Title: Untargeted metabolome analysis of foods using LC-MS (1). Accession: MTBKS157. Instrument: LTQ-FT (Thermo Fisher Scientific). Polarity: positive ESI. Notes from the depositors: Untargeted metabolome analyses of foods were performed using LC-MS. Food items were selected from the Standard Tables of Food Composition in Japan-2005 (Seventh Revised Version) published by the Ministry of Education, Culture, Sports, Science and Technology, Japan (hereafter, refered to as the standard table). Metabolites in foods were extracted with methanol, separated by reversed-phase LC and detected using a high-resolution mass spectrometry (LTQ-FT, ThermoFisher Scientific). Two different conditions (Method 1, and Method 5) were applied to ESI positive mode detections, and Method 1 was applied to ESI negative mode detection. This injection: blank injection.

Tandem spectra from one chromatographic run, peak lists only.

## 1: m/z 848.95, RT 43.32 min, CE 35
m/z	intensidade
303.33	9999

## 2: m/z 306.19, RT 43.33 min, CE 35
m/z	intensidade
157.42	1377
242.68	9999
246.24	3383
257.06	2607
259.60	1764
265.10	3869
288.03	4240
289.05	5541

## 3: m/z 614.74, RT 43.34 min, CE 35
m/z	intensidade
252.69	9999

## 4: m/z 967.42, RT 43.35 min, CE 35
m/z	intensidade
931.86	8852
949.41	4741
953.98	9999

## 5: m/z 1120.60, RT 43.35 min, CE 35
m/z	intensidade
1071.12	9999

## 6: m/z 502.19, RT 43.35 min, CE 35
m/z	intensidade
228.88	5732
330.29	5522
387.64	9999
472.97	4504
485.24	3801

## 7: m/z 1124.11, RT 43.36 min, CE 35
m/z	intensidade
970.35	9999

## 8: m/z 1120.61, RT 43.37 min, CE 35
m/z	intensidade
785.24	9999
846.54	3464

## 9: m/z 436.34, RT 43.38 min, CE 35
m/z	intensidade
195.30	546
207.41	1068
210.93	578
256.93	767
327.99	718
363.21	1484
388.04	469
391.19	9999
393.95	1147
426.37	1466

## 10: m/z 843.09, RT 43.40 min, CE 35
m/z	intensidade
541.50	9999

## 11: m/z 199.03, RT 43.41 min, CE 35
m/z	intensidade
94.75	579
106.92	1426
107.93	850
110.88	423
112.05	694
122.15	582
125.17	773
157.90	4875
169.14	462
181.28	9999
183.22	1236

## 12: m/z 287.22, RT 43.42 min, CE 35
m/z	intensidade
119.02	1499
171.09	2041
197.10	2575
201.38	1499
242.16	1305
246.06	2300
267.11	998
269.08	6821
278.20	9999

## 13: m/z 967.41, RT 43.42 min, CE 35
m/z	intensidade
274.60	9999

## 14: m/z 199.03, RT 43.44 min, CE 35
m/z	intensidade
67.12	1367
68.90	1340
82.94	2042
92.97	1699
95.00	2822
106.85	5869
108.94	2418
110.84	1111
111.93	1075
113.89	1947
118.81	1968
120.99	4167
122.10	2016
153.03	2401
157.96	9999
170.93	1328
175.94	1478
180.91	3100

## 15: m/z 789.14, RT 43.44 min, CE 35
m/z	intensidade
788.89	9999

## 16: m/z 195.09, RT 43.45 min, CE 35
m/z	intensidade
89.01	1306
133.16	2226
138.05	9999
151.15	1065
153.86	3518
177.18	1670

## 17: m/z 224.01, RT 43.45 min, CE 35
m/z	intensidade
182.23	2060
182.95	9999
200.93	489
207.02	4221

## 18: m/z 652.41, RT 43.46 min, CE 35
m/z	intensidade
265.00	2937
353.40	1111
485.48	989
630.05	445
635.25	9999
635.88	424

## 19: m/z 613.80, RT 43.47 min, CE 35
m/z	intensidade
455.21	9340
480.81	9999
516.89	3088
596.57	3257

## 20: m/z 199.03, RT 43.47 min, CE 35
m/z	intensidade
67.07	890
78.79	835
82.78	1725
85.00	679
95.37	3059
96.89	958
107.05	1405
108.01	1649
109.15	994
110.94	2910
114.20	1438
120.83	2296
122.04	2937
123.15	925
153.03	1018
157.95	9999
171.27	963
180.99	7465

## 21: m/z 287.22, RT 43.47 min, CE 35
m/z	intensidade
160.90	7377
170.93	2473
183.36	3308
224.97	9999
241.29	4052
243.10	9389
245.37	5766
259.32	3161
263.33	4563
269.31	9027

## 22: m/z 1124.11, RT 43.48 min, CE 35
m/z	intensidade
795.58	6982
987.62	6645
1083.80	3947
1089.41	6152
1105.56	9999
1124.43	5390

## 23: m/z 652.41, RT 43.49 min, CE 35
m/z	intensidade
327.20	573
397.04	452
441.30	1056
530.45	420
608.26	449
608.89	563
616.61	1008
619.49	402
631.99	410
635.34	9999

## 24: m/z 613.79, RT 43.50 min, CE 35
m/z	intensidade
323.23	2634
352.99	2397
433.24	4580
557.05	2455
558.38	9999
586.90	9770
594.81	3686
596.59	2420
605.64	4331

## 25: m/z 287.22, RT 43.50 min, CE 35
m/z	intensidade
91.07	881
136.08	709
174.21	456
175.01	498
184.88	2235
191.17	650
199.01	897
214.15	541
217.10	1307
222.95	792
225.07	2269
227.09	1612
241.17	848
245.86	3486
260.14	1150
266.07	1776
269.15	9999
278.84	703

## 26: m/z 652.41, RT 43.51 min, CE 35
m/z	intensidade
265.16	3005
354.58	646
441.18	751
609.53	889
636.49	9999
637.96	3681

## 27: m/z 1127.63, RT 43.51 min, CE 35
m/z	intensidade
1099.70	9999

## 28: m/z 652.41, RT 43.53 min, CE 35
m/z	intensidade
503.43	498
634.06	679
635.42	9999

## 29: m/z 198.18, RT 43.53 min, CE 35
m/z	intensidade
69.05	2512
80.94	1958
82.99	6703
90.97	1455
93.06	1509
94.96	7323
97.01	9999
107.03	4550
110.96	2551
114.06	4680
121.00	1535
125.06	1398
128.13	3261
139.08	4682
156.24	1400
156.98	3117
163.26	1788
180.24	3205

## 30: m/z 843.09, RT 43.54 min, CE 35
m/z	intensidade
807.02	9999
823.03	4502

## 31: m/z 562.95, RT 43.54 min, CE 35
m/z	intensidade
313.07	3012
447.68	9999
488.24	6620
499.24	2021
516.57	7275
521.76	8324
527.66	4523

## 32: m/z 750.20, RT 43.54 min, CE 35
m/z	intensidade
231.15	4897
290.43	3718
635.37	2043
643.97	3840
702.01	9999
721.29	5878
750.22	4379

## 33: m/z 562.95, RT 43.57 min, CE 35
m/z	intensidade
167.72	4397
387.11	5043
426.56	9999
445.30	8134
483.05	8866
527.46	7729

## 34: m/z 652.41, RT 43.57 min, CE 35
m/z	intensidade
368.46	4948
592.41	2702
635.33	6161
636.38	9999

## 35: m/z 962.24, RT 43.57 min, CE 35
m/z	intensidade
273.11	9999
436.17	1369
898.16	4831

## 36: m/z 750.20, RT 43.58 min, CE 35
m/z	intensidade
732.32	9999

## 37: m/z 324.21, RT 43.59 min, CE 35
m/z	intensidade
268.21	9999

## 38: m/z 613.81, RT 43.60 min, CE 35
m/z	intensidade
353.00	8149
469.23	9999

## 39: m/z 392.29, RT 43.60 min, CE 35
m/z	intensidade
149.05	7109
150.07	5527
166.88	5244
167.98	909
222.23	2052
266.43	2286
278.99	4555
280.04	9999
311.34	1131
315.33	1357
328.60	527
342.94	2285
348.25	1131
350.82	1799
355.90	1130
374.28	3864
375.10	1040
376.57	3584

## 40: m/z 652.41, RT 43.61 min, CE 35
m/z	intensidade
319.92	2480
442.43	2012
592.38	1181
636.14	9999

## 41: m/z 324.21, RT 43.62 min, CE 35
m/z	intensidade
268.12	9999

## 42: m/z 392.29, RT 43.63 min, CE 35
m/z	intensidade
149.02	9999
149.98	5712
167.97	3806
260.79	3645
262.01	2189
279.17	3874
279.97	4206
325.34	2243
338.97	2444
343.67	990
369.62	4289

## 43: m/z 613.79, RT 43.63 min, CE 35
m/z	intensidade
489.41	9999
560.06	4484

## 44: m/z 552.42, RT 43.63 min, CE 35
m/z	intensidade
514.82	9999
534.12	6674
534.93	2727
543.99	4250

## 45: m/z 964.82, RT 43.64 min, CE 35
m/z	intensidade
599.14	3630
778.01	2228
946.64	3000
955.11	9999

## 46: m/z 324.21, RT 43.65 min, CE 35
m/z	intensidade
268.15	9999

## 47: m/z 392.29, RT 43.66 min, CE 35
m/z	intensidade
148.83	9999
262.19	3681
268.37	5146
375.42	3857

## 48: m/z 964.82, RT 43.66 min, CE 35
m/z	intensidade
394.05	3474
605.21	890
807.72	1867
946.02	9999

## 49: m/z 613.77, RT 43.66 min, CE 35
m/z	intensidade
323.12	1236
473.84	1241
550.72	9999
566.98	5039

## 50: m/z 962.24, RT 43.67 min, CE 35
m/z	intensidade
655.55	7499
729.02	9999

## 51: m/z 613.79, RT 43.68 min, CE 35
m/z	intensidade
433.18	4677
578.29	9462
598.86	9999

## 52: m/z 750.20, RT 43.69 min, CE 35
m/z	intensidade
393.11	9013
656.88	5019
678.13	9999
732.65	8539

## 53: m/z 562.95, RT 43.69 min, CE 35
m/z	intensidade
309.42	1308
545.34	9159
550.33	9999

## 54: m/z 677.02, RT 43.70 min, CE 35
m/z	intensidade
572.66	8207
612.35	9999
658.85	6489

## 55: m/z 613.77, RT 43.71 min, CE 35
m/z	intensidade
453.20	4946
545.53	9999
593.48	4978

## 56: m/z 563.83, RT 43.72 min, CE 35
m/z	intensidade
343.22	8783
530.17	9999
545.34	2363

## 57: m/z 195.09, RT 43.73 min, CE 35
m/z	intensidade
132.70	2500
138.09	9999
150.92	5551
153.78	2248

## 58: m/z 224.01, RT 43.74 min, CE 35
m/z	intensidade
124.15	731
182.85	9999
201.22	2717
206.01	1179
207.18	2519

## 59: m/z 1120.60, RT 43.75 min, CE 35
m/z	intensidade
758.07	4641
847.09	9999
990.37	4348

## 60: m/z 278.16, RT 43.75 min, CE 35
m/z	intensidade
173.21	2248
207.14	5317
214.77	2939
230.78	1115
242.68	9999
246.95	1184

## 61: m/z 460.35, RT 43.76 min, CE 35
m/z	intensidade
310.40	3047
358.17	3042
414.98	2293
416.45	4785
431.81	6967
445.20	9999

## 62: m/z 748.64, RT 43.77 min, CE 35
m/z	intensidade
672.00	6533
729.86	9999

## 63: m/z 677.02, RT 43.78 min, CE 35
m/z	intensidade
607.03	9999
639.29	9647
641.00	9672
659.59	5312

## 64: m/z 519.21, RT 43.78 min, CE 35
m/z	intensidade
501.28	9999

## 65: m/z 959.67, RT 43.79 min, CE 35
m/z	intensidade
418.59	2135
490.24	5268
829.08	3452
893.16	9999
959.88	1771

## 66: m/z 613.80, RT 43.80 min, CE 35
m/z	intensidade
455.25	2293
474.18	2834
577.71	1139
596.18	9999

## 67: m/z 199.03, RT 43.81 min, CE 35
m/z	intensidade
70.99	3537
73.01	1462
82.12	2651
82.90	4238
97.89	1308
100.90	2873
109.21	1003
110.76	677
114.27	2142
121.13	1330
124.16	676
125.29	1490
153.12	2776
157.86	9999
163.09	1583
181.18	2505

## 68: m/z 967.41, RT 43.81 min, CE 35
m/z	intensidade
588.37	9999

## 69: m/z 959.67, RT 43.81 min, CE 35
m/z	intensidade
527.96	3261
831.59	9999
874.90	5751

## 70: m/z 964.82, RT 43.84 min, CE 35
m/z	intensidade
553.89	5952
846.64	9999
874.31	2276

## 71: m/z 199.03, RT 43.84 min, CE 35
m/z	intensidade
74.04	2040
82.97	8940
96.83	2087
111.06	1666
113.88	3623
120.97	8573
124.09	2602
140.97	2413
157.90	9999
180.80	1850

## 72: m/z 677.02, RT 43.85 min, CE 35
m/z	intensidade
299.25	5644
515.47	4008
524.69	2837
541.35	9999
640.94	3525
659.05	3984
676.74	3901

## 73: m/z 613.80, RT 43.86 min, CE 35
m/z	intensidade
313.18	9999
342.96	4238
455.02	2429
464.99	1268
595.62	4448
596.38	8051

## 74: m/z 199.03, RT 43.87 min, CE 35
m/z	intensidade
71.00	2046
81.16	1666
83.02	1614
85.87	1701
87.04	1605
96.99	3249
110.56	2795
111.23	2744
114.01	1880
121.12	2517
125.05	3203
140.01	2259
153.19	2473
155.98	2610
157.95	9999
163.10	4274
175.99	1428
181.25	7416
